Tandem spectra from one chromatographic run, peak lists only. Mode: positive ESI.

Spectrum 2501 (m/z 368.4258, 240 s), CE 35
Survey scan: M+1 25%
71.0853 1; 130.0649 1; 368.4256 100.

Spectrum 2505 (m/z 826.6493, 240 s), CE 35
103.1217 16; 151.1051 21; 165.8811 24; 174.8560 23; 176.0963 25; 184.0732 100; 320.0792 29; 372.7513 29; 519.4624 33.

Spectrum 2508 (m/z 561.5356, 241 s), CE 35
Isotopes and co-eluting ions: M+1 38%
130.0648 1; 382.3106 1; 383.3149 1; 543.5250 8; 561.5349 100.

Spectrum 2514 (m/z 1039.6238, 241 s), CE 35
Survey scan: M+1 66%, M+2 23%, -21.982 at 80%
136.0753 1; 451.3714 1; 527.3605 1; 545.3715 3; 662.4285 3; 707.4501 1; 708.4334 3; 809.4977 6; 837.4994 1; 854.5184 1; 855.5021 9; 922.5806 6; 966.6394 1; 968.5858 14; 994.6333 2; 1039.6230 100.

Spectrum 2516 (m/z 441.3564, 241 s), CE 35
89.0596 30; 133.0858 40; 216.1508 17; 300.7825 20; 441.3554 100.

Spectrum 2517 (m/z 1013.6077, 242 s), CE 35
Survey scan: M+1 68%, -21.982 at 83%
182.0574 1; 210.0528 1; 275.7295 1; 308.6738 1; 329.2689 1; 355.4326 1; 372.1902 1; 434.9949 1; 473.3507 1; 501.3436 1; 503.9737 1; 519.3550 4; 535.2554 1; 572.6603 1; 636.4138 6; 641.6114 1; 663.4268 1; 681.4359 1; 682.4187 9; 783.4811 7; 810.4932 1; 829.4869 12; 896.5643 10; 941.5929 1; 942.5696 22; 1013.6071 100.

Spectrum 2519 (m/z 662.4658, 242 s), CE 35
89.0596 18; 131.0697 17; 204.0087 16; 255.3155 19; 540.8033 18; 662.4685 100.

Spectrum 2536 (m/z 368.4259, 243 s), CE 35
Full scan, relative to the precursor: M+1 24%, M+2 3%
71.0853 1; 130.0648 2; 368.4257 100.

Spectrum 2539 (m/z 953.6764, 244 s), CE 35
133.0860 7; 165.0126 6; 183.1273 7; 218.2644 6; 442.8431 7; 444.8613 7; 483.9292 8; 953.6752 100.

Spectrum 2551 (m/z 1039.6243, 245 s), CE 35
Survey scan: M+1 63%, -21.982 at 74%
129.8705 1; 155.1376 1; 192.0803 1; 284.8237 1; 335.2080 1; 479.3557 1; 527.3593 1; 545.3702 2; 639.9929 1; 662.4306 3; 708.4352 6; 809.4971 4; 855.5013 7; 922.5819 6; 966.6365 2; 968.5873 13; 994.6215 2; 1039.6238 100.

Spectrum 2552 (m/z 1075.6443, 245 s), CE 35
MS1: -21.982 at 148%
136.8681 3; 142.1181 2; 142.8439 2; 143.8201 2; 145.8666 3; 160.8477 3; 170.2214 2; 491.7601 3; 618.2901 6; 668.4376 7; 769.4856 4; 815.4923 5; 928.5756 15; 988.9870 4; 1075.6438 100.

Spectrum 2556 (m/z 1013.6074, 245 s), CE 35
137.1790 1; 138.8600 1; 143.0209 1; 167.0940 1; 239.7300 1; 346.7014 1; 519.3520 2; 682.4170 4; 783.4797 7; 829.4846 8; 896.5610 6; 942.5682 14; 1013.6050 100.

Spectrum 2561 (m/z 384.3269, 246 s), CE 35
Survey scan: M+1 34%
103.0388 1; 111.9877 1; 117.0909 3; 158.0597 2; 159.0677 3; 163.0969 1; 167.8252 1; 175.1331 1; 243.1961 1; 256.1967 1; 292.7954 1; 297.0995 1; 344.8241 1; 384.3268 100.

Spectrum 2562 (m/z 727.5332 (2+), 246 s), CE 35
133.0856 1; 136.9837 1; 146.0494 1; 173.4592 8; 201.2421 1; 211.4304 1; 212.7039 1; 232.1736 1; 340.1324 1; 402.2979 2; 469.3766 2; 515.3818 14; 568.4495 1; 582.4609 1; 584.4393 1; 598.4555 3; 610.4549 1; 614.4496 8; 628.4658 16; 682.5472 2; 697.5231 4; 727.5341 100; 832.3489 1; 1371.5524 1.

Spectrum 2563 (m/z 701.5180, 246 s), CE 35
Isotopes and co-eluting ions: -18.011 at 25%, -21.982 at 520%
89.0602 2; 141.1592 2; 304.9006 2; 348.3740 2; 376.2848 3; 399.8822 2; 443.3636 4; 459.3570 2; 489.3704 15; 556.4424 2; 558.4297 3; 588.4393 18; 593.0762 2; 602.4551 12; 671.4529 2; 671.5135 6; 695.9132 1; 701.5245 100.

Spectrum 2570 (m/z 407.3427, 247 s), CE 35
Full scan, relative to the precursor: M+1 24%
182.0836 4; 195.0915 1; 407.3424 100.

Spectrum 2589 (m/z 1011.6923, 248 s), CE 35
116.1333 34; 152.9535 44; 256.9576 54; 272.1223 52; 409.9617 59; 952.9412 100; 961.9573 70; 975.0880 67.

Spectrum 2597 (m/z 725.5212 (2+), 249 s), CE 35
173.4622 11; 402.2982 2; 469.3773 3; 515.3816 11; 614.4501 9; 628.4658 6; 697.5237 2; 727.5342 100; 727.5996 2.

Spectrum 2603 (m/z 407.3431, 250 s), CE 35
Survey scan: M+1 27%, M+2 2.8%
173.4624 2; 182.0836 4; 195.0917 1; 407.3424 100.

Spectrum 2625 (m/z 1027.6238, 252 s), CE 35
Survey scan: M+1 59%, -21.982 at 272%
133.9533 1; 141.9173 1; 182.0388 1; 183.1149 1; 186.1304 1; 333.2351 1; 519.3560 1; 533.3713 2; 650.4270 3; 696.4320 2; 783.4752 2; 789.7421 1; 797.4965 4; 829.4879 3; 843.5020 6; 910.5801 6; 942.5745 3; 956.5859 9; 1027.6238 100.

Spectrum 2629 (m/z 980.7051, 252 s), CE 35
97.1266 38; 107.9756 42; 160.0660 56; 160.8881 55; 382.3156 75; 413.7365 80; 544.3120 87; 613.0598 78; 675.2941 73; 688.4552 84; 734.1080 80; 741.1730 86; 874.6276 100; 980.7061 91.

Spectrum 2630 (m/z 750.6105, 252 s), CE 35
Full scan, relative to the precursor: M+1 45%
86.0962 64; 110.0963 3; 132.1018 5; 140.1436 3; 173.1282 3; 185.1646 13; 186.1487 4; 199.1803 8; 213.1597 7; 227.1752 6; 231.1701 100; 334.3099 6; 344.2548 17; 362.3066 7; 372.6688 4; 380.3168 6; 409.3349 3; 413.2761 7; 429.3845 4; 447.3956 47; 475.3906 55; 492.4179 9; 493.4005 15; 546.4615 3; 557.1167 3; 560.4802 3; 574.4580 8; 575.4453 3; 588.4714 5; 592.4693 43; 606.4846 19; 625.3690 3; 677.5585 20; 684.0341 3; 687.5436 3; 705.5542 45.

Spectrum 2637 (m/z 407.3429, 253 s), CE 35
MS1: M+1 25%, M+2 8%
182.0835 6; 195.0918 2; 407.3426 100.

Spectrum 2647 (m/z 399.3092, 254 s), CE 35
69.0699 5; 71.0854 10; 83.0855 7; 97.8652 5; 129.0545 9; 176.8934 5; 207.9177 6; 249.0901 6; 399.3085 100.

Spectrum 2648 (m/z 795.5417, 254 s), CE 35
100.1333 4; 101.0342 4; 104.1146 3; 107.9184 4; 118.9140 5; 278.7475 7; 308.8515 7; 318.6637 7; 388.1290 8; 516.9292 7; 795.5436 100.

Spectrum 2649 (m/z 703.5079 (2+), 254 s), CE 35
132.6449 5; 133.0855 8; 140.1291 6; 160.6876 6; 173.4570 100; 173.4665 46; 184.0732 16; 185.1649 13; 199.1806 9; 213.1594 8; 227.1753 8; 231.1702 94; 236.0333 6; 264.0972 8; 302.1457 8; 334.3123 12; 355.4260 9; 362.3050 14; 371.8757 7; 431.2604 8; 447.3951 75; 475.3897 90; 493.3997 28; 574.4548 8; 588.4764 8; 589.2718 9; 592.4667 52; 606.4828 26; 629.2832 9; 677.5554 25; 705.5499 38; 907.9271 10; 1217.1859 11.

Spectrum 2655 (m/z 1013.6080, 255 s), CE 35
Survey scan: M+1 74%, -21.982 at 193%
351.1321 1; 501.3453 1; 519.3553 3; 535.2511 1; 636.4130 4; 681.4338 1; 682.4183 6; 783.4811 6; 811.4761 1; 829.4868 11; 896.5645 10; 941.5872 1; 942.5700 11; 1013.6073 100.

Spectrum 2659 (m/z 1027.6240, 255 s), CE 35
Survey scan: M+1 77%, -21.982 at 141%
158.0580 1; 201.8515 1; 349.9361 1; 375.7123 1; 519.3548 2; 533.3699 2; 636.4173 1; 650.4308 1; 682.4188 2; 696.4343 3; 697.3781 1; 783.4783 2; 797.4965 4; 829.4851 5; 843.5004 5; 896.5640 1; 910.5779 4; 942.5695 6; 956.5851 7; 1003.4128 1; 1027.6230 100.

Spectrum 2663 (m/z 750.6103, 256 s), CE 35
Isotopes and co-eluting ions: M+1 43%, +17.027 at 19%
86.0962 69; 118.0861 3; 127.1230 3; 132.1018 3; 155.1177 5; 185.1647 13; 186.1485 5; 199.1801 6; 213.1596 11; 227.1751 8; 231.1702 100; 318.3158 6; 334.3110 6; 344.2548 14; 356.6599 2; 362.3062 6; 380.3156 2; 413.2769 5; 419.4018 3; 429.3863 2; 443.6606 3; 447.3955 62; 475.3904 60; 486.4022 3; 492.4172 10; 493.4014 15; 560.4759 4; 574.2890 2; 574.4572 7; 588.4724 4; 592.4690 40; 606.4852 21; 677.5590 24; 687.5360 3; 705.5540 38; 750.6093 3.

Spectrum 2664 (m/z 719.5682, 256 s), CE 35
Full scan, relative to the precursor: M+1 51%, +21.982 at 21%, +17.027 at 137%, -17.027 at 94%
86.0969 100; 89.0601 3; 132.1025 5; 133.0864 3; 184.0744 5; 199.1821 9; 200.1656 4; 227.1769 11; 245.1878 50; 314.2086 3; 318.3165 4; 334.3120 3; 339.1308 2; 346.1718 3; 358.2729 5; 362.3075 5; 380.3179 3; 427.2945 3; 429.3867 3; 447.3986 31; 475.3934 44; 492.4199 8; 493.4046 13; 497.0710 3; 560.4835 7; 572.9335 3; 578.2042 3; 588.4776 5; 606.4890 17; 691.5765 9.

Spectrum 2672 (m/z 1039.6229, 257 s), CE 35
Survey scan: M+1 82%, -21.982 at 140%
153.8301 1; 159.0918 2; 165.8564 1; 287.0893 1; 301.1162 1; 352.9110 1; 394.3972 1; 452.3705 2; 457.0701 1; 479.3610 1; 480.3689 2; 506.9674 1; 527.3633 2; 545.3724 5; 644.4316 2; 662.4308 6; 708.4341 5; 809.4979 6; 855.5027 9; 922.5805 10; 966.6392 4; 968.5865 10; 994.6328 6; 1039.6234 100.

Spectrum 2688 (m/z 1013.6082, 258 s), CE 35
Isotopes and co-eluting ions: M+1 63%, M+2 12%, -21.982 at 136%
180.9081 1; 275.2087 1; 416.6971 1; 445.3605 1; 473.3500 1; 519.3556 3; 603.6759 1; 636.4125 3; 670.3027 1; 682.4168 4; 783.4801 6; 811.4717 1; 829.4857 8; 896.5631 10; 926.3844 1; 942.5687 10; 1013.6061 100.

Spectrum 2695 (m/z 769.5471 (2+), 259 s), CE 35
133.0856 53; 146.7275 9; 147.7971 9; 173.4543 17; 173.4635 100; 177.1122 26; 193.8793 8; 201.5042 10; 204.1337 9; 205.4286 10; 221.1383 11; 221.2340 8; 243.2067 9; 309.1920 13; 341.3394 13; 385.3670 9; 416.5789 10; 462.4773 11; 696.5598 12; 710.3231 11; 769.5433 23; 925.4304 11.

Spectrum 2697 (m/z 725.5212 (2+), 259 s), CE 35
133.0857 56; 133.0906 10; 133.1721 10; 141.1440 12; 142.3203 11; 147.3360 8; 147.3462 22; 147.3557 39; 147.3656 34; 147.3744 12; 147.3841 9; 148.0320 12; 149.5861 11; 164.5504 12; 170.2408 12; 173.4597 100; 177.1119 46; 199.1251 26; 251.6631 13; 280.0386 12; 422.9625 13; 446.5078 13; 528.3866 15; 583.6984 15; 699.3484 14; 755.0944 18; 1256.8967 15.

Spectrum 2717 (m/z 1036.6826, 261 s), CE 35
133.0858 67; 159.0916 67; 216.1596 29; 231.0491 31; 243.7867 30; 299.8771 29; 308.0341 32; 310.1975 32; 315.9774 27; 316.0343 40; 366.2986 36; 441.9178 39; 451.3680 42; 469.3788 38; 479.3630 59; 481.4983 32; 488.3982 37; 498.1225 35; 513.2695 36; 558.3239 40; 642.4263 38; 650.5242 32; 828.5530 39; 848.6385 35; 920.5947 40; 963.6307 100; 991.6263 76.

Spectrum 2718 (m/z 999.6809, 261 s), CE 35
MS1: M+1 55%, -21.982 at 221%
98.0645 1; 98.9410 1; 111.0745 2; 111.0781 3; 125.0955 1; 151.8188 2; 173.8910 2; 285.8830 2; 357.1130 2; 398.3659 2; 408.2656 2; 422.3985 2; 527.5181 2; 631.9275 2; 787.5349 2; 797.9718 2; 819.4902 3; 927.6622 2; 955.6550 8; 981.6676 3; 990.5159 3; 999.6820 100.

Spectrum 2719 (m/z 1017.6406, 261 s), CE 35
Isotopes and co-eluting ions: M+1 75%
120.0803 26; 139.8794 30; 153.1056 33; 157.9497 32; 159.0917 62; 209.1357 33; 214.8864 36; 241.0061 34; 250.8080 33; 330.2383 40; 372.2961 35; 436.4353 36; 459.2085 37; 459.3758 47; 477.3827 57; 505.3800 100; 565.3990 38; 619.2321 43; 642.7554 37; 668.0178 41; 668.4420 98; 953.1508 43; 989.6478 92.

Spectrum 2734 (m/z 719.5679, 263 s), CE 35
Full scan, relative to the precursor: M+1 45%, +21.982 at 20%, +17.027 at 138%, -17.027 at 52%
86.0968 100; 110.0969 3; 113.9043 2; 127.1236 3; 132.1022 4; 155.1183 3; 190.2362 3; 197.0084 3; 199.1817 14; 200.1650 6; 227.1768 9; 245.1877 53; 270.7454 3; 318.3174 3; 358.2721 5; 362.3076 4; 447.3982 31; 475.3930 40; 492.4198 6; 493.4040 14; 560.4784 4; 588.4766 3; 606.4887 14; 691.5773 8; 719.5778 3.

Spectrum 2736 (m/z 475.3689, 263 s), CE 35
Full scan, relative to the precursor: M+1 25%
110.9458 1; 214.0806 1; 237.1021 8; 249.1017 2; 283.2538 1; 407.3109 1; 464.0259 1; 475.3685 100.

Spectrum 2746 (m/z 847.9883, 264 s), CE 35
96.0186 43; 123.1271 54; 156.8303 73; 163.1400 89; 211.9204 88; 228.7937 75; 268.8911 79; 274.0313 83; 379.9348 82; 656.4695 100.

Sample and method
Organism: Homo sapiens
Instrument: Obitrap ID-X Tribrid
Study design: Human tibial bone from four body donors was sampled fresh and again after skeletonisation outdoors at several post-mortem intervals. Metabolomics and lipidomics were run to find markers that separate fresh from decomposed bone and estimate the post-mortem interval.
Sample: material: tibial bone; clinical group: deceased body donor; time: 834 days post-mortem; method: reversed-phase C18, positive ESI, lipidomics; decomposition stage: Skeletonised
Study: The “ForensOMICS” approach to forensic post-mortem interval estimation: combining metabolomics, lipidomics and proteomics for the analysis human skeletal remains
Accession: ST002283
